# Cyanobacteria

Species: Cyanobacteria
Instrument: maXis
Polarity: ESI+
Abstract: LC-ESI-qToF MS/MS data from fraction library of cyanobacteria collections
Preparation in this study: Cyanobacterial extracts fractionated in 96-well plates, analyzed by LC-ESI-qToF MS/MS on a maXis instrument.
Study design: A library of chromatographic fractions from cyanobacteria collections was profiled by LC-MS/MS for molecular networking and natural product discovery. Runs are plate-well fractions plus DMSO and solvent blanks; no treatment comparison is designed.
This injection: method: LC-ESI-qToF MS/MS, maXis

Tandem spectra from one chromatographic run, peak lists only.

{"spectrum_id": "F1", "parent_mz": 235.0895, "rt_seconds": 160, "data": [[98.0062, 5], [100.9769, 5], [116.9637, 4], [125.0291, 5], [140.0540, 84], [141.0543, 11], [157.9668, 5], [172.0270, 5], [173.0989, 4], [181.0837, 4], [195.0697, 5], [195.9522, 5], [200.8493, 4], [235.0905, 100]]}

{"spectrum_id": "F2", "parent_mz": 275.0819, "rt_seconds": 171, "data": [[116.9076, 3], [140.0572, 3], [141.1144, 3], [152.9985, 3], [153.0552, 3], [162.0061, 3], [183.0871, 3], [195.1019, 3], [202.9617, 3], [210.0544, 3], [228.0955, 3], [237.0868, 3], [259.0685, 3], [275.0834, 100]]}

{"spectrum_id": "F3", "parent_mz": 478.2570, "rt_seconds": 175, "data": [[149.1028, 13], [159.0618, 12], [178.0141, 13], [202.1160, 24], [234.0992, 11], [235.1265, 11], [342.0669, 19], [358.0728, 14], [360.0737, 11], [386.0622, 14], [388.0681, 13], [414.2525, 15], [476.2439, 18], [478.2573, 100]]}

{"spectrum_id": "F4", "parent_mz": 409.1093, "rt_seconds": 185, "data": [[99.0441, 6], [135.0198, 4], [140.0535, 75], [142.0493, 7], [157.0785, 4], [224.1133, 4], [318.1039, 4], [373.1304, 5], [391.0999, 17], [393.0976, 14], [394.0994, 4], [406.2383, 6], [407.2015, 4], [409.1106, 100]]}

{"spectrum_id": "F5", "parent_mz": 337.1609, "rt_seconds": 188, "data": [[153.0539, 22], [161.0604, 39], [165.0524, 100], [166.0576, 18], [179.0714, 22], [205.0796, 24], [219.0977, 74], [236.1301, 16], [237.0822, 16], [277.1039, 86], [303.1555, 45], [305.1680, 27], [335.1437, 19], [337.1593, 52]]}

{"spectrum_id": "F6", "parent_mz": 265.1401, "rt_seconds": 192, "data": [[91.0536, 7], [125.0966, 7], [135.1206, 7], [139.0087, 7], [148.0903, 7], [168.2006, 7], [170.0850, 7], [175.1124, 7], [193.0512, 7], [219.1151, 7], [229.0866, 6], [245.1574, 9], [247.1823, 7], [265.1406, 100]]}

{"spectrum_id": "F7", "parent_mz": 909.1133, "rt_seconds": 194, "data": [[286.1078, 16], [393.1028, 19], [429.0786, 59], [430.0805, 13], [431.0742, 38], [433.0797, 13], [463.0647, 14], [465.0557, 78], [466.0565, 20], [467.0522, 100], [468.0538, 26], [469.0490, 35], [470.0504, 14], [529.0541, 14]]}

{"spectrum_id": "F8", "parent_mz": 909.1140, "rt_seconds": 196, "data": [[329.1309, 9], [357.1275, 23], [393.0994, 21], [395.1017, 13], [429.0792, 65], [430.0867, 11], [431.0745, 31], [432.0782, 13], [433.0690, 10], [465.0508, 93], [466.0561, 20], [467.0501, 100], [468.0535, 25], [469.0511, 30]]}

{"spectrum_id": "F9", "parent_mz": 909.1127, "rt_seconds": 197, "data": [[357.1239, 13], [358.1246, 8], [393.1001, 22], [395.0955, 7], [429.0754, 75], [430.0838, 12], [431.0722, 38], [432.0784, 9], [461.0712, 11], [465.0517, 82], [466.0585, 20], [467.0504, 100], [468.0512, 36], [469.0439, 27]]}

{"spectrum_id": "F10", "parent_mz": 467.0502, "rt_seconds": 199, "data": [[329.1284, 12], [357.1242, 35], [358.1216, 7], [391.0736, 8], [393.1007, 50], [394.1042, 12], [395.0958, 20], [429.0780, 100], [430.0775, 34], [431.0754, 64], [432.0791, 18], [433.0753, 11], [465.0540, 53], [467.0502, 73]]}

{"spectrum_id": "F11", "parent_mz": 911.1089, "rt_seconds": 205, "data": [[357.1313, 9], [427.0628, 11], [429.0779, 50], [430.0798, 18], [431.0726, 59], [433.0732, 14], [434.0692, 11], [463.0465, 8], [465.0552, 59], [466.0606, 13], [467.0521, 100], [468.0510, 33], [469.0492, 18], [471.0469, 9]]}

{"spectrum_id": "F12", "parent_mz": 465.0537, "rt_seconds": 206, "data": [[140.0530, 100], [141.0567, 31], [142.0495, 17], [235.0878, 9], [253.0999, 44], [254.1022, 12], [255.0951, 17], [393.1023, 19], [427.0792, 11], [429.0757, 26], [431.0702, 17], [462.0665, 18], [463.0604, 55], [465.0565, 25]]}

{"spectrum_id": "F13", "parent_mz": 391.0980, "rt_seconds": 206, "data": [[119.0499, 9], [133.0044, 8], [140.0531, 100], [141.0529, 17], [155.0660, 8], [235.0906, 54], [236.0896, 9], [343.1617, 12], [355.1328, 22], [357.1184, 9], [373.0869, 26], [375.0811, 20], [376.0943, 15], [391.0999, 44]]}

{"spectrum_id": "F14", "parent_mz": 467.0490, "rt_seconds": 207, "data": [[140.0527, 15], [253.1034, 12], [355.0919, 14], [391.0716, 20], [393.0708, 56], [393.1001, 14], [429.0777, 100], [430.0814, 31], [431.0745, 60], [432.0755, 13], [433.0714, 12], [464.0635, 21], [465.0551, 75], [467.0517, 55]]}

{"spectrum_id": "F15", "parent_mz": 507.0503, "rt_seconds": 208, "data": [[140.0526, 100], [157.0791, 10], [183.0605, 10], [268.0071, 10], [270.0041, 8], [271.9979, 8], [411.0417, 8], [425.0587, 12], [427.0522, 9], [441.0595, 8], [442.0654, 10], [487.0483, 12], [505.0551, 61], [507.0505, 53]]}

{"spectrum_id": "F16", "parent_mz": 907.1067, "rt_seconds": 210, "data": [[140.0517, 11], [393.1004, 12], [427.0605, 8], [429.0773, 94], [430.0784, 18], [431.0756, 39], [432.0833, 8], [433.0691, 9], [463.0381, 19], [465.0533, 100], [466.0573, 20], [467.0502, 86], [468.0522, 7], [469.0442, 28]]}

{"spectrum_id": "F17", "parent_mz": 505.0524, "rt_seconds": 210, "data": [[140.0525, 100], [141.0550, 8], [235.0886, 9], [249.0988, 8], [268.0052, 14], [270.0023, 19], [408.0603, 9], [409.0507, 10], [421.0620, 9], [425.0598, 9], [427.0604, 13], [487.0430, 18], [489.0390, 19], [505.0527, 83]]}

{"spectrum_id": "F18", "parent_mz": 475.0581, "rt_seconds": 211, "data": [[122.9753, 10], [140.0532, 100], [141.0558, 15], [155.0733, 11], [157.0785, 27], [158.0867, 9], [225.1304, 9], [234.0838, 9], [235.0898, 22], [253.0992, 39], [254.1067, 22], [457.0173, 9], [472.2964, 10], [475.0604, 42]]}

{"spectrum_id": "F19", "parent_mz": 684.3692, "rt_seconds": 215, "data": [[121.0671, 11], [173.0622, 8], [237.1451, 8], [278.0214, 7], [374.1978, 9], [378.1235, 8], [387.2043, 11], [413.0904, 11], [431.0791, 7], [533.0214, 8], [598.2396, 8], [644.2366, 8], [673.8278, 9], [684.3735, 100]]}

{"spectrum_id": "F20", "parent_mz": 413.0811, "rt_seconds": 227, "data": [[119.0853, 45], [120.0893, 11], [135.0842, 12], [140.0525, 37], [142.0489, 12], [219.0194, 17], [255.0188, 19], [279.1152, 13], [377.1024, 45], [378.1020, 21], [379.1069, 16], [410.0926, 12], [411.0904, 25], [413.0849, 100]]}

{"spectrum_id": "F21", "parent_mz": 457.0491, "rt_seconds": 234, "data": [[57.9221, 12], [113.0303, 11], [122.9754, 19], [126.0359, 16], [140.0524, 100], [141.0578, 25], [157.0805, 28], [253.1096, 13], [268.9931, 15], [421.0825, 17], [423.0380, 18], [441.0325, 12], [455.3092, 15], [457.0555, 25]]}

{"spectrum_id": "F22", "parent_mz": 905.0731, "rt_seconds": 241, "data": [[302.0971, 14], [389.0658, 15], [425.0407, 37], [427.0610, 28], [429.0581, 16], [449.0371, 15], [451.0361, 17], [461.0252, 59], [462.0282, 20], [463.0270, 100], [464.0337, 24], [465.0329, 64], [466.0394, 34], [467.0301, 20]]}

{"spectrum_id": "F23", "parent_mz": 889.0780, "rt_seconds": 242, "data": [[411.0652, 68], [412.0708, 33], [413.0649, 50], [414.0720, 10], [415.0627, 11], [447.0431, 72], [448.0468, 21], [449.0430, 100], [450.0425, 36], [451.0394, 37], [461.0184, 28], [463.0214, 37], [464.0296, 9], [465.0304, 24]]}

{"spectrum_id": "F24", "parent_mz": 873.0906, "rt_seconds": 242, "data": [[140.0518, 6], [301.0967, 9], [411.0670, 93], [412.0719, 20], [413.0645, 61], [414.0684, 11], [415.0623, 8], [445.0319, 12], [447.0445, 100], [448.0434, 19], [449.0409, 88], [450.0427, 14], [451.0382, 30], [873.0816, 7]]}

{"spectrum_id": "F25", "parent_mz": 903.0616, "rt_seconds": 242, "data": [[301.0901, 16], [305.1024, 13], [391.0688, 13], [425.0520, 12], [426.0466, 14], [427.0541, 28], [461.0205, 69], [462.0239, 35], [463.0269, 100], [464.0326, 21], [465.0333, 69], [466.0445, 15], [467.0297, 13], [481.0245, 14]]}

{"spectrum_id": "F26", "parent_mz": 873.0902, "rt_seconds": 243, "data": [[301.1017, 5], [409.0511, 5], [411.0666, 88], [412.0720, 14], [413.0652, 52], [414.0648, 15], [415.0615, 11], [445.0279, 10], [447.0436, 93], [448.0439, 19], [449.0406, 100], [450.0440, 20], [451.0393, 27], [452.0392, 5]]}

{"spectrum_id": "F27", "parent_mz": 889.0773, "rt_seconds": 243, "data": [[301.0971, 13], [411.0677, 73], [412.0719, 17], [413.0632, 53], [427.0564, 12], [429.0591, 11], [447.0440, 100], [448.0440, 17], [449.0433, 77], [450.0453, 16], [451.0365, 23], [461.0211, 16], [463.0345, 32], [465.0316, 26]]}

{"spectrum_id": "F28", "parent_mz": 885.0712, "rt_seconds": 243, "data": [[411.0678, 63], [412.0710, 12], [413.0651, 26], [414.0668, 9], [425.0513, 10], [446.0463, 8], [447.0436, 100], [448.0476, 23], [449.0411, 47], [451.0409, 12], [461.0239, 10], [463.0312, 19], [464.0436, 9], [465.0375, 14]]}

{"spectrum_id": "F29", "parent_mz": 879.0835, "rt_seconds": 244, "data": [[302.1082, 8], [411.0665, 31], [412.0709, 12], [413.0633, 69], [414.0688, 23], [415.0626, 33], [417.0610, 8], [447.0389, 28], [448.0445, 13], [449.0417, 100], [450.0455, 30], [451.0371, 49], [452.0380, 21], [453.0363, 18]]}

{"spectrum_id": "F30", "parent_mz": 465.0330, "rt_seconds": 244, "data": [[140.0501, 24], [287.0845, 16], [301.0965, 32], [330.1468, 11], [391.0854, 69], [392.0861, 12], [393.0827, 39], [427.0607, 100], [428.0682, 24], [429.0603, 65], [430.0669, 31], [431.0663, 11], [463.0403, 64], [465.0362, 47]]}

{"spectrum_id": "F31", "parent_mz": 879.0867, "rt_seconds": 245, "data": [[302.1028, 5], [411.0646, 38], [412.0703, 15], [413.0644, 74], [414.0724, 14], [415.0607, 27], [447.0423, 22], [448.0394, 9], [449.0416, 100], [450.0430, 17], [451.0364, 42], [452.0389, 10], [453.0368, 16], [461.0327, 6]]}

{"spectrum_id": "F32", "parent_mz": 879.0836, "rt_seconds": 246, "data": [[411.0668, 24], [412.0673, 10], [413.0639, 59], [414.0685, 18], [415.0605, 33], [416.0661, 10], [447.0439, 21], [448.0474, 7], [449.0414, 100], [450.0444, 25], [451.0385, 63], [452.0429, 22], [453.0297, 12], [454.0365, 8]]}

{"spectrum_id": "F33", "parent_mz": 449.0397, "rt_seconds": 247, "data": [[140.0552, 14], [141.0563, 6], [142.0474, 4], [157.0749, 4], [183.0572, 5], [337.0694, 5], [411.0670, 100], [412.0685, 27], [413.0644, 79], [414.0655, 25], [415.0602, 15], [447.0453, 51], [447.2849, 6], [449.0415, 52]]}

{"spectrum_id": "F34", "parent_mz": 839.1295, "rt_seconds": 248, "data": [[225.1304, 11], [340.1552, 12], [411.0668, 75], [412.0711, 23], [413.0640, 91], [415.0680, 11], [416.0798, 12], [447.0443, 76], [448.0466, 17], [449.0409, 100], [450.0403, 30], [451.0370, 40], [452.0343, 12], [610.8444, 10]]}

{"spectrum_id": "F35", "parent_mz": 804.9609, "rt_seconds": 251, "data": [[150.0366, 9], [221.9875, 16], [319.0425, 10], [341.0319, 9], [341.1325, 7], [343.0086, 7], [376.9984, 17], [412.9785, 63], [413.1056, 9], [413.9824, 10], [414.9747, 100], [415.9833, 22], [416.9729, 29], [417.9791, 11]]}

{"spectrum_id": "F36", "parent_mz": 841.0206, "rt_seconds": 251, "data": [[140.0522, 6], [301.0994, 8], [344.9903, 7], [395.0745, 8], [411.0688, 100], [412.0721, 22], [413.0630, 59], [414.0664, 20], [414.9743, 6], [447.0435, 66], [448.0425, 12], [449.0414, 94], [450.0405, 21], [451.0369, 24]]}

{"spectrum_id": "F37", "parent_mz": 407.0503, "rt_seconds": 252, "data": [[105.0724, 17], [112.0231, 16], [140.0521, 92], [141.0074, 17], [151.0314, 14], [157.0816, 23], [235.0893, 18], [250.9808, 49], [252.9779, 55], [253.9841, 17], [269.0060, 15], [387.0687, 17], [389.0661, 14], [407.0533, 100]]}

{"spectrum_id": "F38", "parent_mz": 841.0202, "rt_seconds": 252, "data": [[194.0507, 10], [399.0826, 15], [411.0667, 59], [412.0692, 28], [413.0639, 63], [414.0714, 21], [414.9800, 10], [415.0592, 18], [447.0419, 100], [448.0526, 21], [449.0387, 81], [450.0439, 34], [451.0366, 46], [452.0376, 13]]}

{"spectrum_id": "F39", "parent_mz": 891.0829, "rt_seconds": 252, "data": [[411.0671, 100], [412.0677, 16], [413.0639, 58], [414.0675, 28], [416.0539, 15], [427.0693, 16], [447.0426, 97], [448.0458, 30], [449.0398, 96], [450.0441, 43], [451.0326, 28], [452.0439, 17], [453.0310, 15], [463.0311, 27]]}

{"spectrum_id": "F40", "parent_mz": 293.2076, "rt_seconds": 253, "data": [[140.1090, 3], [142.1249, 3], [149.0940, 5], [160.1327, 8], [193.0788, 4], [205.0453, 3], [206.9306, 3], [223.0241, 3], [253.2182, 4], [273.2151, 6], [275.1978, 12], [290.0149, 3], [291.1916, 8], [293.2099, 100]]}

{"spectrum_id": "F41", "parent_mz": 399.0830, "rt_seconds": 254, "data": [[137.0297, 16], [140.0557, 29], [150.0372, 30], [152.0324, 13], [186.0148, 17], [188.0095, 31], [189.0135, 25], [223.9871, 28], [224.9933, 13], [225.9839, 59], [243.0090, 30], [361.1095, 16], [396.9866, 100], [399.0850, 19]]}

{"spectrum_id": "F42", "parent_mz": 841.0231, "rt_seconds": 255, "data": [[397.0676, 7], [411.0658, 92], [412.0706, 17], [412.9802, 11], [413.0646, 68], [414.0659, 21], [415.0540, 13], [445.0270, 8], [447.0423, 58], [448.0479, 25], [449.0410, 100], [450.0419, 12], [451.0350, 30], [452.0357, 8]]}

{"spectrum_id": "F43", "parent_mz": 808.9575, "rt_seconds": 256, "data": [[150.0379, 12], [221.9896, 10], [223.9868, 17], [283.0683, 13], [307.0372, 15], [343.0215, 11], [378.9898, 11], [412.9787, 57], [413.9944, 13], [414.9743, 100], [415.9736, 42], [416.9707, 80], [418.9675, 13], [447.0319, 11]]}

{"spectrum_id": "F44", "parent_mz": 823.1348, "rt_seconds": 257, "data": [[361.1116, 100], [362.1135, 23], [363.1064, 25], [397.0898, 59], [398.0877, 16], [399.0855, 74], [400.0792, 24], [401.0870, 20], [411.0660, 50], [413.0621, 53], [445.0251, 16], [447.0413, 44], [449.0397, 47], [451.0312, 29]]}

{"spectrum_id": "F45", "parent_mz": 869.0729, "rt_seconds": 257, "data": [[409.0499, 13], [410.0569, 6], [411.0656, 76], [412.0687, 15], [413.0644, 32], [414.0617, 4], [415.0658, 4], [445.0263, 28], [446.0316, 7], [447.0416, 100], [448.0428, 16], [449.0405, 54], [450.0447, 4], [451.0369, 5]]}

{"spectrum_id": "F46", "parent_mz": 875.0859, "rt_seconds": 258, "data": [[411.0662, 28], [412.0709, 8], [413.0637, 28], [414.0651, 6], [415.0605, 3], [445.0263, 10], [446.0301, 5], [447.0425, 96], [448.0466, 18], [449.0417, 100], [450.0433, 25], [451.0386, 40], [452.0409, 7], [453.0349, 6]]}

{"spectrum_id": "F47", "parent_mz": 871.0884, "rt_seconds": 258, "data": [[409.0509, 21], [410.0515, 6], [411.0652, 78], [412.0718, 17], [413.0636, 44], [414.0643, 10], [415.0612, 10], [445.0263, 31], [446.0299, 12], [447.0404, 100], [448.0427, 23], [449.0390, 80], [450.0416, 14], [451.0380, 11]]}

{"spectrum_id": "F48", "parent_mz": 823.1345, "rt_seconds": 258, "data": [[361.1082, 73], [362.1246, 17], [363.1145, 18], [397.0848, 100], [398.0900, 30], [399.0851, 37], [401.0821, 27], [411.0665, 32], [413.0601, 18], [447.0403, 79], [448.0456, 27], [449.0364, 29], [450.0439, 17], [452.0424, 23]]}

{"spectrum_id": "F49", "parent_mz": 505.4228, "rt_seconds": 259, "data": [[95.0836, 11], [109.1018, 8], [137.1331, 8], [141.0530, 13], [177.0621, 8], [320.2520, 9], [321.2893, 9], [335.2861, 10], [348.3012, 8], [349.1932, 8], [411.0890, 8], [488.4164, 13], [489.0431, 8], [505.4234, 100]]}

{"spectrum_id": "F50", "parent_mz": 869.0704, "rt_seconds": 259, "data": [[409.0502, 46], [410.0536, 9], [411.0557, 33], [412.0599, 8], [413.0652, 15], [443.2045, 7], [445.0272, 88], [446.0245, 25], [447.0293, 100], [448.0328, 23], [449.0335, 37], [450.0575, 10], [451.0313, 15], [601.3688, 7]]}

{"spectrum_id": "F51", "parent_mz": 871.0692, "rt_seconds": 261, "data": [[179.0580, 9], [357.1224, 8], [409.0482, 73], [409.3598, 9], [410.0544, 14], [411.0561, 32], [413.0565, 16], [416.0554, 7], [445.0305, 85], [446.0279, 27], [447.0259, 100], [448.0305, 25], [449.0332, 51], [451.0288, 20]]}

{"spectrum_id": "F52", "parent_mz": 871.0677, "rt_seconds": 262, "data": [[179.0588, 8], [253.0938, 6], [409.0517, 54], [410.0533, 17], [411.0530, 33], [414.0384, 7], [445.0276, 79], [446.0340, 27], [447.0276, 100], [448.0273, 25], [449.0258, 41], [450.0288, 7], [451.0386, 10], [871.0707, 7]]}

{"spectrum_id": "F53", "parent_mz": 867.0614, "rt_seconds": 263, "data": [[140.0549, 9], [409.0505, 40], [410.0552, 16], [411.0529, 40], [412.0599, 5], [413.0702, 7], [445.0274, 100], [445.1172, 4], [446.0290, 25], [447.0269, 77], [448.0288, 12], [449.0297, 13], [451.0242, 6], [463.0452, 6]]}

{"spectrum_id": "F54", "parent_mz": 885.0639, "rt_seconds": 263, "data": [[381.0581, 16], [409.0532, 32], [411.0537, 37], [445.0259, 100], [447.0258, 62], [448.0301, 24], [449.0275, 32], [459.2350, 17], [461.0188, 51], [462.0234, 20], [463.0343, 81], [464.0408, 22], [465.0314, 40], [467.0385, 21]]}

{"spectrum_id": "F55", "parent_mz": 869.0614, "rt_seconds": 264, "data": [[140.0530, 9], [179.0592, 4], [325.1536, 4], [409.0511, 47], [410.0537, 11], [411.0529, 34], [412.0497, 6], [413.0550, 6], [445.0260, 100], [446.0302, 24], [447.0264, 97], [448.0328, 20], [449.0260, 34], [451.0382, 6]]}

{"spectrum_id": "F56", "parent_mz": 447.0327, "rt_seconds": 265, "data": [[140.0528, 84], [141.0057, 19], [141.0542, 23], [142.0471, 16], [157.0817, 20], [158.0820, 19], [221.0734, 47], [222.0751, 15], [409.0441, 16], [410.0533, 28], [411.0514, 100], [412.0654, 32], [413.0573, 48], [447.0393, 37]]}

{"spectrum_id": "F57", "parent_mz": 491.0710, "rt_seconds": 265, "data": [[125.0276, 15], [129.0746, 11], [140.0530, 100], [141.0562, 14], [142.0452, 11], [157.0781, 16], [183.0629, 10], [235.0893, 32], [253.0994, 77], [254.1064, 16], [299.0995, 25], [341.1547, 11], [412.0621, 11], [491.0758, 14]]}

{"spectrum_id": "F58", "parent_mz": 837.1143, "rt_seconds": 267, "data": [[227.8204, 10], [325.1337, 18], [361.1120, 100], [362.1132, 32], [363.1079, 21], [377.0872, 10], [397.0887, 79], [398.0927, 26], [399.0853, 72], [400.0836, 14], [401.0770, 15], [413.0631, 11], [430.9430, 10], [464.0280, 20]]}

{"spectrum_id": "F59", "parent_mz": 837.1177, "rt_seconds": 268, "data": [[361.1115, 100], [362.1107, 20], [363.1123, 18], [397.0897, 63], [398.0906, 14], [399.0852, 67], [400.0836, 12], [401.0754, 14], [411.0712, 7], [425.0440, 7], [427.0552, 8], [463.0338, 14], [465.0337, 12], [466.0327, 7]]}

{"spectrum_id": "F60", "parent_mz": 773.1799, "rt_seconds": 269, "data": [[140.0479, 12], [234.0811, 10], [292.0830, 9], [345.2474, 9], [347.2510, 9], [361.1117, 100], [362.1148, 16], [363.1066, 45], [364.1150, 19], [365.1139, 11], [397.0865, 84], [398.0892, 17], [399.0854, 63], [400.0872, 27]]}

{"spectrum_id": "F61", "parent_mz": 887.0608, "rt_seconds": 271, "data": [[140.0558, 27], [409.0502, 67], [410.0533, 22], [411.0544, 59], [412.0610, 28], [413.0695, 28], [445.0266, 95], [447.0290, 100], [448.0321, 29], [449.0298, 53], [451.0364, 25], [461.0265, 43], [463.0276, 24], [465.0357, 17]]}

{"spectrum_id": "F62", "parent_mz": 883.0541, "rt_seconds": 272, "data": [[389.0735, 21], [409.0522, 53], [410.0472, 15], [411.0556, 24], [413.0634, 20], [425.0453, 22], [445.0280, 97], [446.0260, 12], [447.0296, 100], [448.0326, 24], [449.0258, 16], [450.0342, 25], [461.0221, 27], [463.0286, 18]]}

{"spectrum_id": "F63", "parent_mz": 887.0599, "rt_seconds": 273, "data": [[409.0540, 35], [410.0578, 23], [411.0544, 27], [412.0454, 18], [413.0630, 16], [427.0502, 16], [445.0271, 76], [447.0261, 100], [448.0255, 16], [449.0318, 60], [451.0349, 21], [461.0237, 31], [463.0232, 20], [465.0364, 31]]}

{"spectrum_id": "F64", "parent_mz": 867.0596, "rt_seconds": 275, "data": [[202.9846, 13], [246.9886, 11], [366.0768, 12], [367.0717, 11], [402.0497, 14], [409.0494, 41], [410.0506, 18], [411.0456, 21], [412.0583, 14], [445.0299, 100], [446.0350, 40], [447.0329, 51], [448.0301, 21], [449.0329, 25]]}

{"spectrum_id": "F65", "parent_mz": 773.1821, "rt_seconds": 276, "data": [[140.0525, 10], [325.1311, 10], [361.1118, 85], [362.1125, 17], [363.1061, 22], [364.1125, 15], [397.0871, 100], [397.1365, 10], [397.1808, 7], [398.0904, 27], [399.0840, 97], [400.0850, 17], [401.0807, 9], [447.0423, 6]]}

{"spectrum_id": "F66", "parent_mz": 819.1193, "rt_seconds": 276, "data": [[158.0868, 9], [217.0460, 10], [226.9558, 9], [361.1123, 63], [362.1109, 29], [363.1084, 21], [397.0887, 100], [398.0874, 13], [399.0818, 50], [400.0888, 15], [409.0497, 35], [445.0295, 41], [446.0222, 10], [447.0331, 21]]}

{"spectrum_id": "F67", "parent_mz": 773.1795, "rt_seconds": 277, "data": [[141.0507, 8], [354.2172, 9], [361.1086, 90], [362.1163, 13], [363.1075, 33], [397.0891, 96], [398.0900, 47], [399.0817, 100], [400.0910, 25], [401.0835, 30], [411.1295, 9], [477.0451, 10], [515.7489, 8], [550.0790, 10]]}

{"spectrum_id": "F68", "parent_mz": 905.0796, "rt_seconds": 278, "data": [[140.0526, 10], [303.0730, 11], [409.0562, 12], [411.0468, 8], [413.0710, 8], [427.0568, 11], [447.0275, 10], [448.9957, 10], [461.0130, 11], [463.0340, 59], [464.0396, 16], [465.0352, 100], [466.0420, 10], [467.0337, 17]]}

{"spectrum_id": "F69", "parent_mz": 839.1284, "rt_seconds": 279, "data": [[140.0539, 6], [179.0657, 6], [325.1368, 8], [361.1107, 41], [363.1091, 14], [397.0866, 100], [398.0935, 15], [399.0849, 46], [400.0906, 14], [401.0820, 14], [463.0380, 22], [465.0372, 27], [466.0320, 12], [467.0355, 12]]}

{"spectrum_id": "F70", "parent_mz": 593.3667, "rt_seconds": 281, "data": [[183.1339, 6], [218.1059, 6], [235.1292, 10], [235.1968, 6], [236.1351, 6], [292.2155, 7], [307.1561, 39], [308.1726, 7], [309.2024, 100], [310.2054, 16], [325.1683, 11], [361.1239, 7], [507.3029, 14], [575.3679, 7]]}

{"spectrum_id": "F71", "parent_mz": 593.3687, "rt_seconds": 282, "data": [[235.1296, 31], [267.0966, 6], [292.2093, 6], [307.1571, 29], [308.1637, 14], [309.2043, 100], [310.2070, 23], [323.1314, 7], [325.1688, 23], [326.1723, 11], [343.1779, 8], [507.2944, 13], [575.3620, 6], [576.3607, 7]]}

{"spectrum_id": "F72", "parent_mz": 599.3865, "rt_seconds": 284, "data": [[107.0308, 8], [228.2078, 8], [233.0863, 9], [235.1302, 24], [236.1360, 10], [237.1420, 12], [253.1032, 8], [255.1210, 8], [303.8419, 8], [309.2036, 100], [310.2042, 71], [311.2128, 17], [313.1743, 81], [314.1799, 13]]}

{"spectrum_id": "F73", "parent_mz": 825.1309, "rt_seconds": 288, "data": [[325.1309, 9], [361.1118, 71], [362.1125, 21], [363.1106, 19], [364.1071, 7], [397.0885, 100], [398.0863, 19], [399.0856, 85], [400.0849, 21], [401.0789, 29], [411.0701, 13], [413.0616, 9], [447.0471, 11], [449.0413, 12]]}

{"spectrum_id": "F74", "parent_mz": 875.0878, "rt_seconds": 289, "data": [[307.1639, 12], [325.1695, 14], [411.0672, 79], [412.0698, 14], [413.0627, 48], [414.0682, 24], [415.0616, 9], [447.0410, 100], [448.0490, 24], [449.0411, 77], [450.0414, 25], [451.0341, 53], [452.0897, 9], [497.0693, 12]]}

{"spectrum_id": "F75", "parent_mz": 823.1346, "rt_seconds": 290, "data": [[325.1381, 4], [361.1104, 28], [362.1149, 11], [363.1073, 11], [397.0879, 100], [398.0904, 25], [399.0861, 85], [400.0855, 19], [401.0805, 11], [411.0674, 4], [413.0664, 4], [447.0398, 11], [449.0417, 7], [450.0413, 4]]}

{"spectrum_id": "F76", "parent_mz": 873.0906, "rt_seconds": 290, "data": [[140.0521, 9], [288.0862, 8], [375.1003, 8], [411.0667, 44], [412.0698, 15], [413.0622, 40], [414.0587, 13], [423.1569, 6], [447.0441, 99], [448.0431, 42], [449.0397, 100], [450.0447, 34], [451.0393, 24], [452.0447, 12]]}

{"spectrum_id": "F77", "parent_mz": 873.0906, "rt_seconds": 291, "data": [[161.0565, 6], [375.0902, 6], [411.0668, 52], [412.0696, 11], [413.0635, 41], [414.0638, 11], [415.0554, 12], [447.0432, 96], [448.0475, 29], [449.0395, 100], [450.0419, 20], [451.0383, 38], [452.0377, 5], [489.0780, 5]]}

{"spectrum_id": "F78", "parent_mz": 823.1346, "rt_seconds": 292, "data": [[140.0525, 8], [361.1109, 57], [362.1169, 9], [363.1060, 18], [397.0864, 100], [398.0932, 15], [399.0852, 48], [400.0877, 19], [401.0789, 13], [413.0610, 11], [447.0463, 14], [448.0483, 5], [449.0431, 14], [451.0382, 8]]}

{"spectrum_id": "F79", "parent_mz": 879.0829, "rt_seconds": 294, "data": [[307.1551, 18], [411.0653, 26], [413.0673, 28], [414.0639, 11], [415.0568, 11], [416.0544, 12], [447.0429, 24], [448.0499, 12], [449.0400, 100], [450.0406, 27], [451.0388, 64], [452.0447, 13], [453.0343, 17], [593.3780, 15]]}

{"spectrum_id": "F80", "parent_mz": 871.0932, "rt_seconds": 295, "data": [[140.0520, 6], [277.1194, 3], [295.1213, 4], [375.0884, 9], [411.0658, 38], [412.0737, 6], [413.0624, 19], [414.0693, 5], [415.0509, 4], [447.0418, 100], [448.0464, 19], [449.0401, 71], [450.0431, 20], [451.0383, 21]]}

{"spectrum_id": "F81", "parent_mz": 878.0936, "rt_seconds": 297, "data": [[140.0539, 14], [324.1637, 11], [411.0732, 28], [412.0685, 13], [413.0610, 30], [414.0629, 16], [447.0417, 23], [448.0395, 16], [449.0394, 100], [450.0456, 22], [451.0385, 54], [453.0339, 13], [454.0356, 13], [575.3730, 11]]}

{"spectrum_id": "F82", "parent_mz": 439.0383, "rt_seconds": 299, "data": [[140.0532, 100], [178.0380, 11], [295.1248, 10], [301.9956, 9], [362.1154, 10], [369.0985, 10], [392.8938, 9], [421.0320, 38], [422.0345, 12], [423.0278, 38], [424.0581, 10], [437.0624, 12], [437.2390, 12], [439.0425, 35]]}

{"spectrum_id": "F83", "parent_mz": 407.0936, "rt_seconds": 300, "data": [[98.0077, 9], [126.0402, 9], [140.0539, 61], [141.0568, 11], [183.9978, 18], [199.9925, 9], [220.0175, 9], [255.9523, 43], [256.9559, 12], [257.9471, 11], [272.9756, 13], [274.9744, 12], [367.1394, 9], [407.0948, 100]]}

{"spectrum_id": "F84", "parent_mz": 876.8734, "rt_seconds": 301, "data": [[339.0099, 18], [410.9628, 18], [412.9640, 25], [413.9650, 10], [414.9590, 16], [446.9383, 42], [447.0400, 13], [447.9479, 20], [448.9367, 100], [449.9306, 14], [450.9327, 52], [451.0354, 11], [451.9329, 10], [452.9309, 39]]}

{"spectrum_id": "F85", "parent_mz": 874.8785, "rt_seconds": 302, "data": [[317.0266, 16], [339.0070, 11], [376.9786, 14], [410.9639, 14], [412.9601, 27], [414.9597, 11], [446.9391, 50], [447.9436, 12], [448.9350, 100], [449.9388, 31], [450.9305, 68], [451.9406, 9], [452.9292, 14], [453.9366, 10]]}

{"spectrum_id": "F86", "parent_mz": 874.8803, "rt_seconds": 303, "data": [[339.0127, 11], [341.0113, 9], [354.9965, 9], [410.9629, 20], [411.9712, 12], [412.9607, 18], [414.9550, 9], [446.9412, 71], [447.9411, 15], [448.9369, 100], [449.9365, 18], [450.9332, 74], [451.9382, 10], [452.9317, 17]]}

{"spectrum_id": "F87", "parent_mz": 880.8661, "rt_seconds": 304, "data": [[354.9997, 18], [356.9935, 12], [412.9604, 18], [414.9630, 15], [446.9385, 11], [448.9382, 57], [449.9408, 14], [450.9343, 100], [451.9345, 22], [452.9307, 41], [453.9253, 17], [454.9250, 15], [461.0234, 16], [463.0163, 14]]}

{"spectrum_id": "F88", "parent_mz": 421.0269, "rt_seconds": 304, "data": [[92.9742, 16], [122.9747, 28], [132.9741, 45], [150.0383, 35], [183.9994, 43], [186.0125, 48], [221.9910, 64], [239.0214, 23], [255.9530, 100], [257.9467, 17], [272.9769, 28], [353.2700, 14], [382.0851, 15], [388.9745, 17]]}

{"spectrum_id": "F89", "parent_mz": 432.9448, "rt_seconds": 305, "data": [[150.0360, 25], [152.0317, 14], [185.9993, 16], [186.0099, 22], [188.0118, 24], [223.9891, 27], [225.9856, 15], [257.9468, 25], [259.9442, 41], [261.9416, 16], [276.9680, 16], [429.9526, 24], [430.9497, 100], [432.9465, 39]]}

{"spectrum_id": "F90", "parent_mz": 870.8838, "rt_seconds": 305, "data": [[183.9975, 7], [255.9516, 8], [317.0264, 11], [319.0182, 9], [339.0113, 18], [341.0069, 8], [374.9840, 9], [410.9590, 26], [412.9593, 20], [446.9396, 98], [447.9420, 13], [448.9351, 100], [449.9418, 14], [450.9348, 24]]}

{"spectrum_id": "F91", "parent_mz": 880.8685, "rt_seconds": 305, "data": [[341.0067, 16], [342.9985, 12], [378.9750, 14], [412.9577, 31], [414.9543, 20], [446.9368, 18], [448.9365, 64], [450.9336, 100], [451.9376, 26], [452.9304, 49], [453.9315, 19], [454.9275, 14], [455.3164, 11], [461.0231, 12]]}
